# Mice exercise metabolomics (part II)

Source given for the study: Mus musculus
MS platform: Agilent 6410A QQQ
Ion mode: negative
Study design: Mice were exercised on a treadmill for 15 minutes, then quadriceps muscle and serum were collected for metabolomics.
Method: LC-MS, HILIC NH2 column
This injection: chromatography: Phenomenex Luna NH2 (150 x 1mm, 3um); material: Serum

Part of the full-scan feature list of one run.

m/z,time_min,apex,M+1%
248.974,0.33,6.5e3,-
258.923,0.53,2.6e3,-
193.055,0.59,2.4e3,22
283.267,0.71,3.9e3,-
247.052,0.79,1.6e4,-
172.968,0.79,5.4e3,-
175.053,0.83,2.1e4,-
207.080,0.83,1.9e4,-
157.133,0.83,2.7e3,-
208.945,0.84,8.9e3,-
249.048,0.84,6.4e3,-
258.932,0.84,2.4e3,-
978.979,0.89,1.0e4,-
197.810,0.93,2.5e3,-
208.937,1.14,9.8e3,-
255.235,1.16,8.8e3,-
232.927,1.16,6.5e3,-
248.046,1.18,2.4e3,-
172.960,1.24,5.7e3,-
258.923,1.26,2.8e3,-
248.975,1.28,6.6e3,-
285.105,1.41,4.1e3,-
207.072,1.48,1.7e4,15
248.045,1.48,2.4e3,-
313.080,1.58,6.3e3,36
867.188,1.58,3.5e3,82
941.206,1.58,2.9e3,94
794.169,1.58,2.7e3,-
239.061,1.59,8.5e3,24
165.042,1.59,7.3e3,16
223.030,1.59,6.3e3,25
285.102,1.59,4.3e3,-
795.165,1.59,3.4e3,55
793.167,1.59,3.1e3,-
208.072,1.59,2.4e3,-
435.289,1.61,3.1e3,28
719.150,1.61,2.4e3,73
59.016,1.64,3.4e3,-
417.323,1.66,6.6e3,28
263.057,1.66,2.3e3,-
393.278,1.66,2.3e3,-
417.076,1.69,2.6e3,-
207.075,1.76,1.5e4,-
175.050,1.78,2.5e4,13
255.239,1.78,6.7e3,-
261.062,1.78,6.0e3,-
330.086,1.78,2.7e3,-
288.075,1.78,2.3e3,-
247.048,1.79,3.3e4,12
345.094,1.79,6.6e3,24
285.107,1.79,3.6e3,24
329.098,1.79,2.6e3,-
276.059,1.79,2.4e3,-
316.069,1.79,2.3e3,-
274.056,1.81,6.4e3,19
388.137,1.81,3.5e3,-
339.038,1.81,3.3e3,27
327.025,1.81,2.7e3,-
331.111,1.83,3.5e3,-
172.961,1.84,6.6e3,-
208.937,1.86,1.2e4,-
286.917,1.86,4.7e3,-
154.949,1.86,3.3e3,-
470.260,1.86,2.7e3,-
141.020,1.88,3.1e3,-
162.843,1.88,2.8e3,-
1017.223,1.89,9.2e3,65
941.206,1.89,8.6e3,81
1091.241,1.89,7.9e3,74
867.187,1.89,7.6e3,79
1015.224,1.89,6.6e3,96
793.169,1.89,6.0e3,72
197.811,1.89,5.6e3,-
1165.260,1.89,5.4e3,81
1089.242,1.89,5.3e3,106
210.935,1.89,5.2e3,-
1163.262,1.89,4.0e3,98
719.150,1.89,3.5e3,70
314.082,1.89,3.0e3,-
160.845,1.89,2.8e3,-
966.001,1.91,7.9e3,-
232.927,1.91,7.8e3,-
487.286,1.93,3.0e3,-
288.913,1.93,2.8e3,-
165.043,1.99,1.1e4,-
313.081,2.01,1.0e4,-
417.323,2.01,6.0e3,-
59.016,2.01,4.8e3,-
239.062,2.03,1.3e4,24
223.031,2.03,9.6e3,25
435.290,2.03,4.6e3,-
393.278,2.03,3.6e3,27
297.049,2.03,3.4e3,-
683.584,2.03,2.8e3,46
149.012,2.03,2.7e3,-
283.266,2.06,1.1e4,21
197.808,2.16,5.6e3,-
195.813,2.16,4.2e3,-
199.807,2.16,2.8e3,-
143.108,2.41,2.7e3,-
